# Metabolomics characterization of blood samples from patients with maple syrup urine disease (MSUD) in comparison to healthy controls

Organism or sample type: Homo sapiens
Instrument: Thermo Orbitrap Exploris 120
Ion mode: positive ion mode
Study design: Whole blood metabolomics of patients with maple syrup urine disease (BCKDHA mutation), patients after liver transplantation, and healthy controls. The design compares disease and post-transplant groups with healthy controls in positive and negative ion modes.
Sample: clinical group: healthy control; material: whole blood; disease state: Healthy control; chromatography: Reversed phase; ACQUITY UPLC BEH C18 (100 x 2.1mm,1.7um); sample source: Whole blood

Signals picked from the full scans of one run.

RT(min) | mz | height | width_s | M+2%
0.61 | 230.0958 | 1.4e7 | 1 | 5
0.61 | 295.1020 | 7.4e6 | 9 | -
0.61 | 275.1714 | 6.5e6 | 2 | -
0.61 | 160.0604 | 3.4e6 | 2 | -
0.61 | 359.0072 | 2.5e6 | 4 | -
0.61 | 145.1053 | 9.1e6 | 1 | -
0.61 | 355.0115 | 7.4e6 | 4 | 58
0.61 | 179.1284 | 3.8e6 | 2 | -
0.61 | 202.0777 | 2.1e6 | 71 | -
0.62 | 287.1968 | 1.4e7 | 2 | -
0.62 | 390.9882 | 2.5e6 | 5 | 85
0.62 | 647.1025 | 1.9e6 | 4 | -
0.63 | 144.1020 | 1.1e8 | 3 | 1
0.65 | 160.0604 | 2.0e6 | 2 | -
0.66 | 87.0806 | 2.3e6 | 10 | -
0.67 | 176.1281 | 4.6e6 | 1 | -
0.67 | 473.1198 | 2.0e6 | 3 | -
0.67 | 720.1278 | 1.6e6 | 4 | 6
0.68 | 428.0367 | 2.1e7 | 4 | 2
0.68 | 176.1281 | 5.5e6 | 2 | -
0.69 | 179.1284 | 2.6e6 | 3 | -
0.70 | 357.2497 | 2.5e6 | 5 | -
0.71 | 560.0792 | 5.3e6 | 3 | 5
0.71 | 179.1284 | 2.1e6 | 3 | -
0.75 | 87.0806 | 2.2e6 | 2 | -
0.75 | 266.9666 | 2.2e6 | 11 | -
0.75 | 315.0799 | 1.8e7 | 15 | -
0.75 | 369.2496 | 2.4e6 | 5 | -
0.75 | 185.1284 | 2.0e6 | 6 | -
0.76 | 118.0864 | 4.5e6 | 1 | -
0.77 | 160.1332 | 6.6e7 | 2 | -
0.77 | 188.1281 | 8.4e6 | 3 | -
0.77 | 161.1365 | 5.9e6 | 1 | -
0.78 | 87.0806 | 2.4e6 | 7 | -
0.79 | 161.1366 | 4.2e6 | 1 | -
0.79 | 72.0808 | 2.6e7 | 1 | -
0.80 | 118.0864 | 1.2e8 | 2 | -
0.80 | 72.0808 | 2.7e7 | 2 | -
0.80 | 274.1034 | 5.7e6 | 2 | -
0.81 | 206.1519 | 5.3e6 | 2 | -
0.81 | 466.1337 | 5.2e6 | 2 | -
0.81 | 186.1124 | 5.8e6 | 2 | -
0.81 | 372.5449 | 5.5e6 | 2 | -
0.81 | 189.1233 | 2.9e6 | 2 | -
0.81 | 242.5619 | 2.6e6 | 2 | -
0.82 | 348.0704 | 5.6e7 | 2 | 1
0.82 | 696.1179 | 4.3e6 | 2 | -
0.82 | 148.0968 | 2.1e6 | 2 | -
0.82 | 744.0833 | 2.0e6 | 2 | 8
0.82 | 349.0543 | 1.6e8 | 3 | 2
0.82 | 169.0356 | 3.1e7 | 3 | -
0.82 | 697.1018 | 3.1e7 | 2 | 6
0.82 | 130.0863 | 6.2e6 | 2 | -
0.82 | 517.0828 | 5.7e6 | 2 | 3
0.82 | 242.6419 | 4.1e6 | 2 | -
0.82 | 119.0897 | 3.9e6 | 2 | -
0.82 | 172.1332 | 1.8e6 | 2 | -
0.83 | 203.1390 | 2.9e7 | 2 | -
0.83 | 157.0972 | 5.8e6 | 2 | -
0.83 | 350.0517 | 1.6e6 | 4 | -
0.83 | 338.1017 | 7.0e6 | 4 | 5
0.84 | 192.1594 | 2.5e6 | 3 | -
0.85 | 204.1229 | 7.4e7 | 3 | 1
0.86 | 124.0587 | 4.3e6 | 2 | -
0.86 | 371.0363 | 1.6e6 | 4 | -
0.87 | 137.0458 | 3.6e7 | 1 | 1
0.87 | 133.0319 | 2.5e6 | 1 | -
0.87 | 123.0554 | 8.0e7 | 1 | -
0.88 | 656.1385 | 6.9e6 | 2 | 3
0.88 | 308.0909 | 1.8e8 | 2 | 4
0.88 | 137.0458 | 8.9e7 | 2 | -
0.88 | 150.0583 | 3.4e7 | 2 | 4
0.88 | 133.0319 | 3.5e6 | 1 | 7
0.88 | 273.0843 | 2.7e6 | 2 | -
0.88 | 286.0968 | 2.4e6 | 2 | 5
0.88 | 231.1394 | 2.0e6 | 2 | -
0.88 | 104.0531 | 1.7e6 | 2 | -
0.89 | 123.0554 | 8.0e7 | 2 | -
0.89 | 148.0427 | 3.4e6 | 2 | 4
0.89 | 615.1751 | 2.6e6 | 2 | 8
0.89 | 200.0917 | 1.9e6 | 2 | -
0.89 | 247.1288 | 3.0e6 | 2 | -
0.90 | 229.1546 | 2.5e7 | 2 | -
0.91 | 378.0966 | 2.6e6 | 2 | 5
0.92 | 130.0500 | 3.8e6 | 1 | -
0.93 | 274.0922 | 5.1e6 | 3 | 13
0.93 | 90.5260 | 2.0e6 | 3 | -
0.93 | 241.1547 | 1.3e7 | 6 | 1
0.93 | 290.1348 | 8.6e6 | 2 | 1
0.94 | 130.0500 | 1.8e7 | 2 | 1
0.95 | 262.1285 | 2.3e7 | 3 | 1
0.97 | 344.0911 | 2.1e6 | 3 | 3
1.00 | 99.5124 | 1.7e6 | 15 | -
1.02 | 90.5260 | 2.8e6 | 8 | -
1.02 | 79.0179 | 1.7e6 | 9 | -
1.03 | 136.0758 | 2.8e6 | 1 | -
1.04 | 182.0811 | 7.7e7 | 3 | 1
1.04 | 165.0546 | 1.6e7 | 3 | -
1.04 | 183.0845 | 7.7e6 | 3 | 1
1.04 | 68.1292 | 2.1e6 | 1 | -
1.04 | 147.0441 | 1.6e6 | 2 | -
1.07 | 613.1595 | 6.2e7 | 4 | 7
1.07 | 68.1292 | 3.3e6 | 3 | -
1.07 | 326.0566 | 2.2e6 | 7 | -
1.07 | 307.0834 | 5.4e8 | 5 | -
1.07 | 484.1168 | 2.0e6 | 5 | -
1.07 | 320.0912 | 2.9e6 | 3 | 5
1.07 | 322.0770 | 2.4e6 | 4 | -
1.12 | 165.0548 | 3.7e6 | 2 | -
1.14 | 349.1176 | 3.9e6 | 4 | 4
1.16 | 165.0547 | 2.2e6 | 2 | -
1.16 | 315.0799 | 1.8e7 | 39 | 2
1.16 | 90.5260 | 2.8e6 | 4 | -
1.16 | 79.0179 | 2.0e6 | 7 | -
1.20 | 158.9614 | 1.8e6 | 15 | -
1.20 | 132.1020 | 9.7e6 | 1 | -
1.21 | 86.0966 | 5.2e6 | 1 | -
1.21 | 90.5260 | 2.5e6 | 1 | -
1.23 | 86.0966 | 1.1e7 | 2 | -
1.23 | 133.1053 | 3.1e6 | 2 | -
1.24 | 132.1020 | 4.8e7 | 3 | -
1.25 | 90.5260 | 2.4e6 | 2 | -
1.29 | 79.0179 | 2.2e6 | 22 | -
1.30 | 90.5260 | 2.4e6 | 2 | -
1.30 | 86.0967 | 3.7e6 | 2 | -
1.34 | 90.5260 | 2.2e6 | 2 | -
1.34 | 132.1020 | 2.5e7 | 2 | -
1.36 | 86.0966 | 1.1e7 | 1 | -
1.37 | 86.0966 | 1.7e7 | 1 | -
1.38 | 132.1019 | 1.1e8 | 2 | -
1.38 | 86.0966 | 2.0e7 | 1 | -
1.39 | 133.1052 | 7.1e6 | 3 | 1
1.40 | 132.1019 | 8.4e7 | 2 | -
1.41 | 403.2327 | 2.1e6 | 63 | -
1.42 | 90.5260 | 2.0e6 | 4 | -
1.43 | 388.1096 | 2.0e6 | 7 | -
1.46 | 86.0966 | 7.4e6 | 4 | -
1.48 | 90.5260 | 2.0e6 | 3 | -
1.49 | 158.9613 | 2.1e6 | 18 | -
1.49 | 132.1020 | 2.5e7 | 2 | -
1.52 | 86.0966 | 3.8e6 | 2 | -
1.53 | 346.0094 | 2.4e6 | 28 | -
1.53 | 266.9666 | 2.1e6 | 26 | -
1.57 | 188.1156 | 4.0e7 | 1 | -
1.57 | 327.5967 | 2.3e7 | 1 | -
1.57 | 365.2104 | 6.3e6 | 1 | -
1.57 | 391.2276 | 4.3e6 | 1 | -
1.57 | 516.7281 | 2.8e6 | 1 | -
1.57 | 245.6291 | 2.3e6 | 1 | -
1.57 | 241.5890 | 2.2e6 | 1 | -
1.57 | 364.8732 | 1.9e6 | 1 | -
1.57 | 388.1098 | 1.9e6 | 2 | -
1.57 | 427.2246 | 1.8e6 | 1 | -
1.57 | 307.0833 | 4.6e7 | 1 | -
1.57 | 349.0544 | 1.7e7 | 1 | -
1.57 | 241.1548 | 1.5e7 | 1 | -
1.57 | 297.1684 | 4.1e6 | 2 | -
1.57 | 375.2238 | 4.0e6 | 1 | -
1.57 | 366.1329 | 3.8e6 | 1 | -
1.57 | 340.6843 | 3.7e6 | 1 | -
1.57 | 308.0813 | 3.4e6 | 1 | -
1.57 | 613.1597 | 2.6e6 | 1 | -
1.57 | 261.1446 | 2.4e6 | 1 | -
1.57 | 137.0459 | 2.1e6 | 1 | -
1.57 | 218.1387 | 1.5e7 | 1 | 5
1.57 | 621.1937 | 6.7e6 | 2 | -
1.57 | 229.1547 | 5.3e6 | 2 | -
1.57 | 235.6705 | 4.4e6 | 1 | -
1.57 | 262.1650 | 3.1e6 | 1 | -
1.57 | 295.1288 | 2.8e6 | 1 | -
1.57 | 162.0585 | 1.9e6 | 1 | -
1.57 | 422.1592 | 1.8e6 | 2 | -
1.57 | 461.2487 | 1.7e6 | 1 | -
1.57 | 450.1542 | 1.7e6 | 2 | -
1.58 | 709.9352 | 1.5e7 | 2 | -
1.58 | 710.0783 | 1.5e7 | 2 | -
1.58 | 828.0900 | 1.3e7 | 2 | -
1.58 | 710.2215 | 1.1e7 | 2 | -
1.58 | 709.7920 | 1.1e7 | 2 | -
1.58 | 827.9231 | 9.9e6 | 2 | -
1.58 | 828.4241 | 9.1e6 | 2 | -
1.58 | 621.4443 | 8.0e6 | 2 | -
1.58 | 621.3190 | 7.4e6 | 2 | -
1.58 | 710.3646 | 6.3e6 | 2 | -
1.58 | 195.1227 | 6.3e6 | 1 | -
1.58 | 621.5694 | 5.2e6 | 2 | -
1.58 | 710.5078 | 3.9e6 | 1 | -
1.58 | 709.6487 | 3.5e6 | 2 | -
1.58 | 827.7560 | 3.4e6 | 2 | -
1.58 | 360.2015 | 2.3e6 | 1 | -
1.58 | 621.0684 | 2.2e6 | 2 | -
1.58 | 309.1738 | 1.7e6 | 1 | -
1.58 | 166.0862 | 3.1e8 | 1 | -
1.58 | 279.6861 | 6.1e6 | 1 | -
1.58 | 717.8157 | 5.6e6 | 1 | -
1.58 | 217.1047 | 3.8e6 | 1 | -
1.58 | 209.0921 | 3.6e6 | 1 | -
1.58 | 121.0843 | 3.2e6 | 1 | -
1.58 | 149.0598 | 2.0e6 | 1 | -
1.58 | 384.1781 | 1.8e6 | 2 | -
1.58 | 215.0485 | 1.8e6 | 1 | -
1.58 | 342.1312 | 1.7e6 | 2 | -
1.59 | 445.1389 | 1.0e7 | 2 | 4
1.59 | 233.1496 | 3.0e6 | 1 | -
1.59 | 219.0798 | 2.7e6 | 1 | -
1.59 | 394.1641 | 2.3e6 | 2 | -
1.59 | 674.2996 | 2.0e6 | 1 | -
1.59 | 232.1543 | 4.9e6 | 1 | -
1.59 | 185.1284 | 2.8e6 | 1 | -
1.59 | 498.9430 | 2.8e6 | 1 | -
1.59 | 392.1486 | 2.5e6 | 2 | -
1.59 | 239.1489 | 2.3e6 | 1 | -
1.59 | 397.2262 | 2.1e6 | 1 | -
1.59 | 415.2550 | 2.0e6 | 1 | -
1.59 | 173.1284 | 2.0e6 | 1 | -
1.60 | 205.0971 | 5.1e7 | 1 | -
1.60 | 181.0720 | 9.5e6 | 2 | -
1.60 | 231.1703 | 3.9e6 | 2 | -
1.60 | 420.1436 | 2.9e6 | 2 | -
1.60 | 188.0706 | 3.9e7 | 1 | -
1.60 | 90.5260 | 2.0e6 | 3 | -
1.60 | 111.0205 | 1.6e6 | 3 | -
1.61 | 695.7595 | 2.0e6 | 1 | -
1.61 | 780.0663 | 1.9e6 | 1 | -
1.61 | 695.9604 | 1.7e6 | 1 | -
1.61 | 857.8719 | 1.6e6 | 2 | -
1.61 | 714.6438 | 1.3e7 | 2 | -
1.61 | 779.6108 | 1.3e7 | 2 | -
1.61 | 779.5199 | 1.1e7 | 1 | -
1.61 | 779.4289 | 1.1e7 | 2 | -
1.61 | 779.7018 | 1.0e7 | 2 | -
1.61 | 779.7926 | 8.5e6 | 1 | -
1.61 | 857.3712 | 8.4e6 | 2 | -
1.61 | 857.4715 | 8.0e6 | 1 | -
1.61 | 659.7486 | 7.8e6 | 2 | -
1.61 | 714.4771 | 7.1e6 | 1 | -
1.61 | 659.9025 | 7.0e6 | 1 | -
1.61 | 857.2711 | 6.6e6 | 1 | -
1.61 | 714.9771 | 5.9e6 | 2 | -
1.61 | 779.3379 | 5.4e6 | 1 | -
1.61 | 659.9796 | 5.3e6 | 1 | -
1.61 | 952.5226 | 4.5e6 | 1 | -
1.61 | 659.5947 | 4.1e6 | 1 | -
1.61 | 952.7454 | 3.9e6 | 1 | -
1.61 | 715.0610 | 3.8e6 | 1 | -
1.61 | 857.1708 | 3.5e6 | 1 | -
1.61 | 470.7606 | 3.3e6 | 1 | -
1.61 | 779.9749 | 3.2e6 | 1 | -
1.61 | 779.2468 | 3.1e6 | 2 | -
1.61 | 952.8563 | 2.4e6 | 1 | -
1.61 | 952.3000 | 2.2e6 | 1 | -
1.61 | 545.5543 | 2.1e6 | 1 | -
1.61 | 857.0706 | 2.0e6 | 1 | -
1.61 | 574.3109 | 1.9e6 | 1 | -
1.61 | 714.7271 | 1.3e7 | 2 | -
1.61 | 714.5605 | 1.1e7 | 1 | -
1.61 | 659.8255 | 8.9e6 | 1 | -
1.61 | 857.5716 | 7.2e6 | 1 | -
1.61 | 659.6716 | 6.4e6 | 1 | -
1.61 | 779.8838 | 5.8e6 | 1 | -
1.61 | 660.0566 | 3.9e6 | 1 | -
1.61 | 714.3939 | 2.9e6 | 1 | -
1.61 | 660.1338 | 1.9e6 | 1 | -
1.61 | 660.2105 | 1.9e6 | 1 | -
1.61 | 695.1052 | 1.7e6 | 1 | -
1.66 | 428.1764 | 1.7e6 | 2 | -
1.66 | 429.2022 | 1.7e6 | 2 | -
1.66 | 462.1906 | 2.9e7 | 2 | 4
1.66 | 195.0877 | 8.4e6 | 4 | -
1.66 | 436.2112 | 6.4e6 | 1 | -
1.66 | 434.1955 | 4.9e6 | 2 | 7
1.66 | 584.2834 | 2.7e6 | 2 | -
1.66 | 464.2061 | 2.2e6 | 4 | -
1.66 | 236.1677 | 2.1e6 | 2 | -
1.66 | 490.2218 | 2.0e6 | 2 | -
1.66 | 532.2326 | 1.9e6 | 2 | -
1.66 | 247.1441 | 7.5e6 | 2 | -
1.66 | 293.0980 | 6.1e6 | 4 | -
1.66 | 361.1394 | 5.0e6 | 3 | -
1.66 | 570.3405 | 4.5e6 | 2 | -
1.66 | 518.2169 | 2.7e6 | 2 | -
1.66 | 469.1235 | 2.6e6 | 2 | -
1.66 | 904.9284 | 2.4e6 | 2 | -
1.66 | 905.0061 | 2.4e6 | 2 | -
1.66 | 218.1209 | 2.3e6 | 2 | -
1.66 | 904.8510 | 2.2e6 | 2 | -
1.66 | 904.7745 | 2.2e6 | 2 | -
1.66 | 308.0910 | 1.8e6 | 3 | -
1.66 | 286.2013 | 1.7e6 | 2 | -
1.66 | 840.3626 | 1.7e6 | 2 | -
1.66 | 608.3198 | 1.7e6 | 3 | -
1.66 | 450.2268 | 1.6e6 | 2 | -
1.67 | 204.1053 | 2.4e7 | 3 | 4
1.67 | 212.0917 | 2.8e6 | 3 | -
1.67 | 566.2728 | 2.7e6 | 4 | -
1.67 | 202.0777 | 2.1e6 | 37 | -
1.67 | 568.2887 | 2.0e6 | 4 | -
1.67 | 504.2376 | 1.7e6 | 2 | -
1.67 | 568.3248 | 1.9e6 | 4 | -
1.69 | 299.1489 | 2.4e6 | 3 | -
1.69 | 658.3011 | 1.9e6 | 4 | -
1.69 | 618.3058 | 1.7e6 | 4 | -
1.69 | 403.2326 | 1.9e6 | 12 | -
1.70 | 502.2220 | 2.7e6 | 3 | -
1.71 | 389.1627 | 5.0e6 | 3 | 32
1.71 | 615.1801 | 1.8e6 | 3 | -
1.71 | 261.1268 | 7.2e6 | 3 | 4
1.73 | 550.2779 | 2.4e6 | 7 | -
1.75 | 552.3299 | 2.4e6 | 4 | -
1.75 | 440.3371 | 2.2e6 | 3 | -
1.77 | 616.1770 | 3.1e7 | 3 | 7
1.77 | 315.1340 | 5.0e6 | 4 | -
1.77 | 68.4645 | 1.6e6 | 3 | -
1.77 | 466.3164 | 2.2e6 | 4 | -
1.77 | 614.1818 | 1.9e6 | 3 | -
1.77 | 335.2217 | 1.7e6 | 7 | -
1.78 | 418.2800 | 3.2e6 | 4 | -
1.78 | 423.2354 | 4.1e6 | 5 | -
1.80 | 372.3109 | 2.3e6 | 3 | -
1.82 | 166.0863 | 4.1e6 | 4 | -
1.82 | 424.3423 | 1.1e7 | 3 | 3
1.84 | 400.3422 | 2.6e7 | 3 | 3
1.84 | 228.1958 | 2.9e6 | 4 | -
1.84 | 110.0202 | 1.7e7 | 2 | -
1.85 | 427.3612 | 7.7e6 | 3 | -
1.86 | 98.5122 | 1.1e7 | 8 | -
1.86 | 113.9639 | 2.1e6 | 18 | -
1.87 | 426.3579 | 2.8e7 | 3 | -
1.87 | 163.1118 | 2.8e6 | 4 | -
1.88 | 429.3769 | 4.9e6 | 2 | -
1.88 | 450.3215 | 1.8e6 | 5 | -
1.88 | 331.2479 | 2.0e6 | 7 | -
1.88 | 407.2405 | 1.6e6 | 6 | -
1.88 | 353.2300 | 1.6e6 | 4 | -
1.89 | 428.3734 | 1.8e7 | 2 | -
1.89 | 110.0203 | 1.7e7 | 2 | -
1.91 | 89.5069 | 4.7e6 | 10 | -
1.91 | 158.1540 | 4.1e6 | 4 | -
1.91 | 286.1438 | 5.2e6 | 5 | -
1.92 | 98.5122 | 1.0e7 | 1 | -
1.93 | 110.0202 | 1.8e7 | 6 | -
1.93 | 460.2695 | 1.7e7 | 6 | -
1.93 | 432.2382 | 8.6e6 | 4 | 4
1.93 | 387.1932 | 4.0e6 | 4 | -
1.94 | 415.2116 | 1.1e7 | 5 | -
1.94 | 295.2268 | 1.6e6 | 14 | -
1.94 | 432.2505 | 1.6e6 | 5 | 19
1.94 | 548.3175 | 2.8e6 | 7 | -
1.97 | 453.1676 | 1.0e7 | 6 | 7
1.97 | 437.1935 | 3.5e6 | 6 | -
1.99 | 380.2561 | 3.2e6 | 4 | -
2.00 | 468.3086 | 3.6e6 | 3 | -
2.01 | 195.1016 | 2.5e6 | 4 | -
2.02 | 412.3058 | 2.2e6 | 5 | -
2.02 | 182.9851 | 5.5e6 | 8 | -
2.02 | 89.5069 | 5.6e6 | 6 | -
2.02 | 369.3515 | 1.7e6 | 11 | -
2.03 | 110.0202 | 2.3e7 | 4 | 11
2.03 | 98.5122 | 1.2e7 | 6 | -
2.03 | 110.5219 | 2.1e6 | 18 | -
2.03 | 405.2038 | 1.7e6 | 5 | 8
2.04 | 141.9586 | 1.9e6 | 15 | -
2.04 | 154.9903 | 4.3e6 | 18 | -
2.05 | 110.0202 | 2.2e7 | 3 | -
2.05 | 111.0204 | 6.5e6 | 28 | -
2.06 | 494.3243 | 2.6e6 | 4 | -
2.06 | 502.2931 | 1.0e7 | 3 | 4
2.06 | 544.3401 | 9.6e6 | 3 | 5
2.07 | 74.0965 | 6.0e6 | 5 | -
2.07 | 102.1279 | 4.6e6 | 7 | -
2.07 | 124.0871 | 2.9e6 | 13 | -
2.07 | 184.9855 | 2.3e6 | 4 | -
2.08 | 89.5069 | 4.2e6 | 4 | -
2.08 | 520.3399 | 2.2e7 | 4 | 5
2.08 | 542.3220 | 3.0e6 | 4 | 5
2.08 | 287.6331 | 2.3e6 | 4 | -
2.08 | 558.2959 | 2.3e6 | 4 | 6
2.08 | 478.2929 | 1.8e6 | 5 | -
2.09 | 102.1279 | 5.3e6 | 2 | -
2.12 | 74.0965 | 7.1e6 | 3 | -
2.12 | 98.5122 | 5.9e6 | 4 | -
2.13 | 399.2506 | 3.1e6 | 4 | 3
2.14 | 546.3558 | 1.7e6 | 4 | 6
2.16 | 74.0965 | 7.0e6 | 2 | -
2.17 | 102.1279 | 6.2e6 | 1 | -
2.19 | 74.0965 | 7.4e6 | 1 | -
2.19 | 102.1279 | 6.7e6 | 1 | -
2.20 | 124.0871 | 3.1e6 | 3 | -
2.22 | 74.0965 | 7.8e6 | 1 | -
2.22 | 124.0870 | 2.7e6 | 1 | -
2.23 | 102.1279 | 7.0e6 | 4 | -
2.23 | 88.1123 | 1.7e6 | 12 | -
2.24 | 101.0712 | 1.7e6 | 6 | -
2.25 | 496.3399 | 4.8e7 | 10 | 4
2.25 | 518.3220 | 6.0e6 | 16 | -
2.25 | 654.3325 | 3.5e6 | 3 | 6
2.25 | 682.3636 | 3.4e6 | 3 | 9
2.27 | 74.0965 | 8.5e6 | 6 | -
2.27 | 102.1279 | 7.2e6 | 5 | -
2.29 | 522.3557 | 6.0e6 | 14 | -
